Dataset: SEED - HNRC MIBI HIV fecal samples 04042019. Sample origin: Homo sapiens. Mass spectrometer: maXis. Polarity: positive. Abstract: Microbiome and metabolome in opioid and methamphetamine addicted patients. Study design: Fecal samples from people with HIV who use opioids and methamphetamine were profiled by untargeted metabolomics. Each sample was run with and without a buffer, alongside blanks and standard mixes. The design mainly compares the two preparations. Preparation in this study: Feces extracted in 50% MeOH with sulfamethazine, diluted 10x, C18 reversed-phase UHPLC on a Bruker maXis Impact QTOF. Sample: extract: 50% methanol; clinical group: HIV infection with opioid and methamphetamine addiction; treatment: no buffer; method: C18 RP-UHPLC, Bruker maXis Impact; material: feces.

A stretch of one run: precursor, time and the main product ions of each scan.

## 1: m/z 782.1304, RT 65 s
strong (>30%): 144.080
medium (5-30%): 145.084 161.107 622.028
weak (<5%): 143.072 162.108 623.032

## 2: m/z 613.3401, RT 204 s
strong (>30%): 592.385 613.342
medium (5-30%): 128.069 593.387 594.392
weak (<5%): 129.100 140.107 164.070 173.132 174.055 180.101 199.107 213.123 235.079 255.208 408.200 610.338 611.325

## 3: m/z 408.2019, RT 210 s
strong (>30%): 125.109 156.013
medium (5-30%): 84.082 108.045 120.082 126.112 129.071 134.098 140.018 146.098 150.093 157.016 174.130 176.146 217.149 234.176 390.191 391.193

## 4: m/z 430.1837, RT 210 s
strong (>30%): 430.183
medium (5-30%): 124.077 215.117 413.155
weak (<5%): 86.098 120.081 129.107 180.103 201.125 202.081 216.125 279.092 295.211 304.146 391.215 414.155 427.214

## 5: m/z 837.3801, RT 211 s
strong (>30%): 430.184 431.189
medium (5-30%): 111.045 143.118 173.081 213.123 432.182 595.269
weak (<5%): 125.061 163.043 244.134 408.195 474.182 506.265

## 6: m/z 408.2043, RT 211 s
strong (>30%): 125.109 156.014
medium (5-30%): 84.083 92.051 108.047 120.084 129.073 146.099 157.018 174.055 174.131 217.151 234.177 241.105 390.195
weak (<5%): 140.019 176.147 218.157

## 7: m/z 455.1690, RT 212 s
strong (>30%): 154.100 223.091
medium (5-30%): 110.073 120.084 136.085 139.041 180.102 196.079 208.079 224.094 251.097 272.145
weak (<5%): 84.084 155.100 187.065 194.079 266.159 409.153

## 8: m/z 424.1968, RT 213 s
strong (>30%): 180.103
medium (5-30%): 124.077 181.106 303.175
weak (<5%): 84.082 86.097 107.051 110.072 120.081 125.080 130.068 138.092 167.071 250.158 266.158 299.111 304.179 405.186

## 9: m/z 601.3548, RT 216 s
strong (>30%): 207.091
medium (5-30%): 70.063 86.096 120.079 124.077 143.116 157.134 187.069 197.127 206.081 208.095 235.099 323.168 328.147 375.140 377.130 385.178 393.144

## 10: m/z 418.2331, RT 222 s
strong (>30%): 193.097 249.160 294.157
medium (5-30%): 124.076 166.085 180.100 205.095 206.116 207.114 220.132 232.134 247.145 250.164 258.161 275.137 293.148 295.161 418.232

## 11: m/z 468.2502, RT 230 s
strong (>30%): 344.172
medium (5-30%): 285.159 343.165 345.176 468.249
weak (<5%): 211.122 212.131 225.139 271.143 283.144 286.162 346.179

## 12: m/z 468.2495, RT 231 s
strong (>30%): 344.173
medium (5-30%): 285.159 343.165 345.176 468.249
weak (<5%): 180.101 211.122 212.130 225.138 270.136 271.144 272.147 283.143 284.151 286.162 346.178

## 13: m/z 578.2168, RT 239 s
strong (>30%): 84.080 404.194
medium (5-30%): 156.010 200.142 216.138 248.127 295.129 334.128 371.143 387.190 403.184 405.198 421.195 560.206
weak (<5%): 140.015 406.201 422.197 561.209

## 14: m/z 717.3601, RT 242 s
strong (>30%): 290.113
medium (5-30%): 180.102 278.111 291.114 303.170 415.200
weak (<5%): 124.074 181.102 250.157 272.105 298.123 301.160 304.173 363.199 416.200 472.157 488.252 717.351

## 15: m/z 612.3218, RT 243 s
strong (>30%): 155.027 203.084 229.063 250.158 268.168 285.195 300.137 410.244 592.384
medium (5-30%): 180.103 251.161 328.133 365.151 430.329 466.239 467.242 591.317 612.330

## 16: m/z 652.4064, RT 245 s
strong (>30%): 343.165 345.144 365.143 591.318 613.301 635.280
medium (5-30%): 180.101 271.204 344.174 346.148 387.133 409.113 410.301 534.197 592.323 615.277 636.289 650.442

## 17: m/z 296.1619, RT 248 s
strong (>30%): 110.059 124.075 125.082 164.069 285.159
medium (5-30%): 106.065 136.074 180.102 211.121 212.127 224.130 225.138 265.133 269.128 270.133 271.143 283.144 286.163

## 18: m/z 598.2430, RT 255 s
strong (>30%): 156.011 172.006 245.164 261.158 263.175 558.229
medium (5-30%): 146.094 207.093 237.196 259.145 264.179 266.153 343.159 403.140 406.212 416.164 430.180 456.160

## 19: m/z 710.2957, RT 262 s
strong (>30%): 113.059 156.011 318.064 392.200 554.252 555.255
medium (5-30%): 69.033 202.158 237.194 241.100 245.164 254.102 263.175 319.066 336.075 393.203 434.208 556.253

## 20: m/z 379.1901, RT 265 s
strong (>30%): 153.126
medium (5-30%): 154.130 196.169 343.167
weak (<5%): 69.069 83.085 98.005 107.084 135.117 138.021 156.012 156.031 166.016 166.085 209.059 224.162 301.157 344.169

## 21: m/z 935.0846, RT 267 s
strong (>30%): 449.036 451.034 467.046 469.044
medium (5-30%): 369.110 370.117 450.038 452.037 468.048 470.046
weak (<5%): 371.119 453.037

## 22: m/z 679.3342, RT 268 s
strong (>30%): 156.010 192.101 204.102 208.097 266.102 301.154 317.185 343.164 389.169 391.185 492.248 556.259
medium (5-30%): 245.164 344.168 383.158 429.164 554.250 591.319

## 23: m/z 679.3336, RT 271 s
strong (>30%): 113.059 192.101 288.053 301.154 392.199 524.242
medium (5-30%): 69.033 156.010 193.105 241.100 264.086 272.127 317.184 343.165 389.169 429.164 525.243 554.250

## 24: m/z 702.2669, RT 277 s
strong (>30%): 702.268
medium (5-30%): 323.137 343.165 591.319 612.234
weak (<5%): 301.154 313.153 339.168 344.170 365.145 467.240 546.226 570.218 592.324 613.242 639.314 640.316 700.248

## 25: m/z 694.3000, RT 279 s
strong (>30%): 113.059 206.117 301.156 302.071 343.162 392.200
medium (5-30%): 69.033 156.011 241.101 263.173 302.152 357.282 393.202 467.238 506.262 538.258 568.264 591.317

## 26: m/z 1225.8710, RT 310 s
strong (>30%): 355.263 373.273
medium (5-30%): 356.266 374.277 391.284 799.572 817.582 818.585
weak (<5%): 337.252 357.269 375.279 392.287 781.561 782.564 800.574 801.579 819.589

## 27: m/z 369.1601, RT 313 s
strong (>30%): 98.005 156.047 213.068
medium (5-30%): 117.069 126.036 157.050 187.089 250.158 268.168 284.142
weak (<5%): 70.995 99.007 120.081 158.044 214.071 251.161 285.194 355.262

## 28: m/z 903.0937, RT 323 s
strong (>30%): 433.040 435.038 451.050 453.048
medium (5-30%): 353.114 354.121 434.043 436.041 452.053 454.051
weak (<5%): 355.124 437.043 455.054

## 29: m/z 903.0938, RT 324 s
strong (>30%): 433.040 435.038 451.050 453.048
medium (5-30%): 353.114 354.121 434.043 436.041 452.053 454.052
weak (<5%): 355.123 437.044 455.055

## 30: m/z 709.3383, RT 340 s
strong (>30%): 140.052 171.094 197.073 266.132 268.147 296.140 396.192
medium (5-30%): 138.036 169.079 181.042 195.058 250.158 269.149 294.127 311.177 397.194 414.199 415.204

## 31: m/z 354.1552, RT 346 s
strong (>30%): 98.005 126.036 183.057
medium (5-30%): 117.069 127.038 128.032 157.079 250.157 254.132
weak (<5%): 91.054 99.008 120.081 129.069 146.095 184.062 185.055 251.161 268.170

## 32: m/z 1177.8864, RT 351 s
strong (>30%): 357.278
medium (5-30%): 358.281 375.289
weak (<5%): 339.267 359.285 376.292 393.299 785.592 786.595

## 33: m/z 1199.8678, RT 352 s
strong (>30%): 415.281
medium (5-30%): 357.278 416.285 433.292
weak (<5%): 358.282 417.287 434.294 807.574 808.576

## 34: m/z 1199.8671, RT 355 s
strong (>30%): 415.281
medium (5-30%): 416.285 433.292 807.574 808.577
weak (<5%): 413.265 417.287 434.295 809.580

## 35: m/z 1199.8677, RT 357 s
strong (>30%): 413.265 414.269 415.280
medium (5-30%): 355.262 416.284 433.292 773.604 791.617 807.571
weak (<5%): 356.267 357.275 383.331 417.286 616.383 616.890 805.558 808.571 819.514

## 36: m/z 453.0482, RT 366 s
strong (>30%): 451.050 453.048
medium (5-30%): 157.075 160.049 162.949 164.947 185.045 225.064 289.108
weak (<5%): 130.065 135.054 159.042 254.103 292.006 303.982 305.979 317.002 319.001

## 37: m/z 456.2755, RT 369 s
strong (>30%): 383.333 456.273
medium (5-30%): 133.086 147.081 147.117 164.951 213.167 227.177 305.155 371.164 384.340 393.212 401.342 439.195 453.060 453.267 453.764 454.055

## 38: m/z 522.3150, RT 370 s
strong (>30%): 522.315
medium (5-30%): 133.085 166.090 475.313 481.273 519.806
weak (<5%): 81.070 89.062 165.092 169.103 259.206 289.159 376.212 421.223 437.236 459.345 493.327 519.321

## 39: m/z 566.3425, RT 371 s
strong (>30%): 566.342
weak (<5%): 89.059 133.086 144.078 166.091 177.113 281.163 449.345 467.347 481.273 525.295 548.337 563.325 563.840 564.337

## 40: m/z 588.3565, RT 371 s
strong (>30%): 588.354
medium (5-30%): 301.158
weak (<5%): 89.060 102.067 133.087 142.941 155.070 166.091 177.115 201.054 459.350 464.226 465.221 466.232 481.267 525.294 558.013 585.344

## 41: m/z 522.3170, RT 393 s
strong (>30%): 522.316
weak (<5%): 89.061 121.066 133.087 144.078 165.093 166.093 177.113 233.191 234.194 277.220 363.183 407.210 451.236 495.264 519.310 519.808 520.314

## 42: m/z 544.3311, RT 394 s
strong (>30%): 544.330
weak (<5%): 89.061 121.065 133.088 144.077 147.082 149.098 165.091 177.113 233.193 277.220 363.181 407.213 451.236 495.262 541.319 541.820 542.325

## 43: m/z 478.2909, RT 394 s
strong (>30%): 478.289
medium (5-30%): 475.280 475.782
weak (<5%): 89.060 121.067 133.087 147.081 165.093 177.116 199.097 233.193 271.157 277.220 363.184 375.205 407.213 451.235 476.285

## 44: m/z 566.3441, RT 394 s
strong (>30%): 566.343
weak (<5%): 89.061 121.066 133.087 147.082 166.091 177.117 199.183 227.178 233.194 277.221 340.264 407.215 451.240 486.201 563.334 563.839 564.339

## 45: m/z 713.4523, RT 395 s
strong (>30%): 713.453

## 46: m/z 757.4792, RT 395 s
strong (>30%): 757.480

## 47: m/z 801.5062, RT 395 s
strong (>30%): 801.506

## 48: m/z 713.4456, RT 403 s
strong (>30%): 713.444
weak (<5%): 199.095

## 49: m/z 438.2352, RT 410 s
strong (>30%): 140.052 197.073
medium (5-30%): 141.055 142.047 171.094 198.075 250.159 268.147 397.241 415.252 433.260
weak (<5%): 120.081 138.035 172.098 199.073 269.149 359.292 434.270

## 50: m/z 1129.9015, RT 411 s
strong (>30%): 359.294
medium (5-30%): 341.283 360.297
weak (<5%): 149.131 163.147 169.121 177.163 191.179 195.137 209.153 223.169 237.184 245.225 249.184 263.200 323.273 342.287 361.300

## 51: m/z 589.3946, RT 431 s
strong (>30%): 589.389
medium (5-30%): 180.102 299.137 300.134 303.171 464.217
weak (<5%): 285.127 297.120 301.143 310.205 343.164 465.228 531.385

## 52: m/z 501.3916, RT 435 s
strong (>30%): 501.391
medium (5-30%): 499.379
weak (<5%): 498.359

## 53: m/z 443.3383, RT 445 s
strong (>30%): 165.090 443.335
medium (5-30%): 166.095
weak (<5%): 137.095 385.183

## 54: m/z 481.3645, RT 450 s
strong (>30%): 481.363
medium (5-30%): 397.305 451.350 452.367 479.311

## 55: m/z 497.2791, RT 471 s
strong (>30%): 497.280
medium (5-30%): 339.215 379.278 441.218 442.218

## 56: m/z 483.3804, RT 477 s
strong (>30%): 483.382
medium (5-30%): 481.363
weak (<5%): 337.266

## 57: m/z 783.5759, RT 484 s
strong (>30%): 355.264 357.278
medium (5-30%): 163.150 181.122 189.165 213.167 243.210 275.202 319.238 339.271 356.266 358.283 373.275 711.532 712.530 729.543
weak (<5%): 247.167 337.250

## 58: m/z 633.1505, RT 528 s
strong (>30%): 633.150
medium (5-30%): 357.065
weak (<5%): 223.060 225.059 267.002 283.047 287.005 299.067 300.066 301.063 333.114 343.017 355.071 356.072 358.076 361.027 372.105 373.092

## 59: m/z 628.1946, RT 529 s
strong (>30%): 223.062 285.007 355.070 356.070
medium (5-30%): 73.045 149.045 225.043 267.000 267.999 281.050 297.082 299.061 341.017 357.066 359.030 371.099 429.092 625.393

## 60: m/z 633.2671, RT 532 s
strong (>30%): 333.118
medium (5-30%): 331.097 334.121 345.119 346.124 633.271
weak (<5%): 538.519

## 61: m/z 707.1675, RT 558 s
strong (>30%): 707.169
weak (<5%): 184.886 206.892 328.223 355.069 356.062 357.069

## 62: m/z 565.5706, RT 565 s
strong (>30%): 282.279 310.309
medium (5-30%): 184.888 281.298 283.283 299.304 300.308 309.322 311.316 327.335 565.567
weak (<5%): 242.846 284.289 342.777 346.786

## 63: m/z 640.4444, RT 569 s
strong (>30%): 640.444
medium (5-30%): 138.906 283.263 284.814
weak (<5%): 184.887 638.745

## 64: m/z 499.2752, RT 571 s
strong (>30%): 499.274
medium (5-30%): 184.888 284.812
weak (<5%): 128.955 497.379

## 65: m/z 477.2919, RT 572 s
strong (>30%): 253.042 309.105
medium (5-30%): 147.115 184.889 254.046 310.107 365.165 366.169
weak (<5%): 82.943 177.010 185.887 251.044 271.056 363.169 461.267

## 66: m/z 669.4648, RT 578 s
strong (>30%): 669.462
medium (5-30%): 184.888 284.812
weak (<5%): 80.946

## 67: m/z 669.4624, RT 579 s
strong (>30%): 669.465
medium (5-30%): 184.888 284.813
weak (<5%): 80.947 200.954 216.926 226.952 286.821

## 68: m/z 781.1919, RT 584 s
strong (>30%): 781.189
weak (<5%): 100.045 148.002 223.063 224.064 282.813 284.815 300.061 342.771 343.113 346.789 355.076 356.075 357.065 429.093 779.500

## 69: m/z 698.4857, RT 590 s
strong (>30%): 698.487
medium (5-30%): 184.889 190.899 198.862 226.953 342.777
weak (<5%): 208.887 216.920 284.811

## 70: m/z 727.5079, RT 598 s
strong (>30%): 727.508
medium (5-30%): 242.847 284.815 685.440 724.239

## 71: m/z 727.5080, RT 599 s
strong (>30%): 727.509
weak (<5%): 80.948 184.889 216.922 226.951 252.875 342.771 446.714 685.422 725.472

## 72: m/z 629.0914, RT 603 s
strong (>30%): 626.396 629.094
medium (5-30%): 80.948 158.963 184.887 190.902 216.923 242.842 346.795 355.067 625.392 626.307 627.387

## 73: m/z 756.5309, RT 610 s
strong (>30%): 756.528
medium (5-30%): 80.945 90.977 216.922 226.950 753.553
weak (<5%): 284.814

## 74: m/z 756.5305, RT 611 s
strong (>30%): 756.528
weak (<5%): 409.762
